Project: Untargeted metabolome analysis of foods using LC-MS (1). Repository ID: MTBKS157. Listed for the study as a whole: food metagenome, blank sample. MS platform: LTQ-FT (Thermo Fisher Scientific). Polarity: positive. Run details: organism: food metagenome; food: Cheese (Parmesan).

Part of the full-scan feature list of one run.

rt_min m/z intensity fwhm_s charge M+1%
41.36 740.847 3.8e5 19 - -
41.36 625.550 1.3e5 19 - -
41.43 813.264 2.9e5 28 - -
41.51 983.551 9.3e5 19 - -
41.51 819.124 8.6e5 19 - -
41.51 615.097 7.8e5 23 - -
41.51 540.309 3.0e5 32 - -
41.51 794.591 1.7e5 19 - -
41.59 702.251 6.1e5 23 - -
41.59 615.222 4.9e5 19 - -
41.59 718.826 3.2e5 23 - -
41.59 546.642 3.0e5 23 - -
41.59 530.300 2.1e5 19 - -
41.67 551.984 9.1e5 18 - -
41.67 661.979 7.0e5 18 - -
41.67 996.933 5.3e5 17 - -
41.67 838.458 4.0e5 19 - -
41.67 718.971 3.6e5 23 - -
41.67 844.875 3.5e5 33 - -
41.67 704.068 2.9e5 28 - -
41.75 647.000 7.2e5 12 - -
41.75 996.530 4.9e5 22 - -
41.75 876.466 4.0e5 15 - -
41.75 344.255 3.3e5 17 - -
41.75 834.946 3.1e5 25 - -
41.75 777.949 2.3e5 23 - -
41.88 809.271 7.9e5 19 3 134
41.88 483.288 5.9e5 32 2 60
41.88 694.090 4.8e5 14 - -
41.93 809.770 9.3e5 14 - -
41.93 965.573 8.0e5 32 - -
41.93 553.335 7.5e5 46 1 32
41.93 747.920 6.5e5 19 - -
41.93 971.323 5.0e5 19 - -
41.98 857.441 4.3e5 17 - -
41.98 845.082 2.5e5 47 - -
42.06 531.051 8.9e5 18 - -
42.06 650.491 5.5e5 17 - -
42.06 634.784 4.6e5 17 - -
42.06 677.019 3.2e5 66 - -
42.13 607.345 8.8e5 18 - -
42.13 531.176 8.6e5 18 - -
42.13 637.790 7.9e5 18 - -
42.13 655.651 7.7e5 18 - -
42.13 562.070 4.5e5 98 - -
42.13 675.750 3.7e5 101 - -
42.13 674.475 2.0e5 47 - -
42.21 557.939 6.0e5 18 - -
42.21 967.414 4.8e5 79 - -
42.21 612.644 4.8e5 18 - -
42.21 318.181 4.3e5 19 - -
42.21 560.317 3.8e5 34 - -
42.21 748.644 3.5e5 118 - -
42.21 516.971 3.4e5 107 - -
42.21 518.834 2.1e5 111 - -
42.29 959.663 4.5e5 65 - -
42.29 561.193 3.3e5 111 - -
42.29 747.085 3.3e5 144 - -
42.29 613.688 2.1e5 28 - -
42.36 518.460 2.1e5 70 - -
42.44 313.155 9.4e5 19 - -
42.44 519.210 3.9e5 67 - -
42.52 394.596 3.6e5 38 - -
42.52 673.223 2.6e5 47 - -
42.60 697.380 7.7e5 19 - -
42.60 957.520 3.2e5 24 - -
42.68 789.171 5.0e5 47 - -
42.76 587.831 6.7e5 19 - -
42.76 887.969 3.9e5 47 - -
42.84 829.957 8.3e5 23 - -
42.84 943.523 5.3e5 23 - -
42.99 277.119 8.5e5 28 - -
43.07 874.473 8.1e5 23 - -
43.07 847.682 6.2e5 23 - -
43.07 847.874 4.9e5 27 - -
43.22 820.794 2.2e5 23 - -
43.29 964.817 4.0e5 35 - -
43.29 962.239 4.0e5 97 - -
43.29 612.642 3.2e5 88 - -
43.37 893.164 7.8e5 18 - -
43.37 765.709 5.2e5 18 - -
43.44 741.581 6.9e5 19 - -
43.44 741.413 6.7e5 19 - -
43.44 670.496 4.3e5 18 - -
43.65 926.503 7.1e5 32 - -
43.65 628.347 6.4e5 19 - -
43.65 855.613 3.2e5 14 - -
43.65 751.368 3.1e5 19 - -
43.71 825.204 5.4e5 14 2 162
43.71 855.761 5.0e5 19 - -
43.71 660.567 4.1e5 14 - -
43.78 1008.513 4.2e5 23 - -
43.78 795.450 3.6e5 15 - -
43.78 620.278 3.4e5 23 - -
43.78 346.130 1.5e5 23 - -
43.83 928.500 4.6e5 17 - -
43.83 782.007 4.5e5 13 - -
43.91 656.853 8.6e5 18 2 76
43.91 717.749 8.6e5 14 - -
43.91 912.511 7.9e5 18 - -
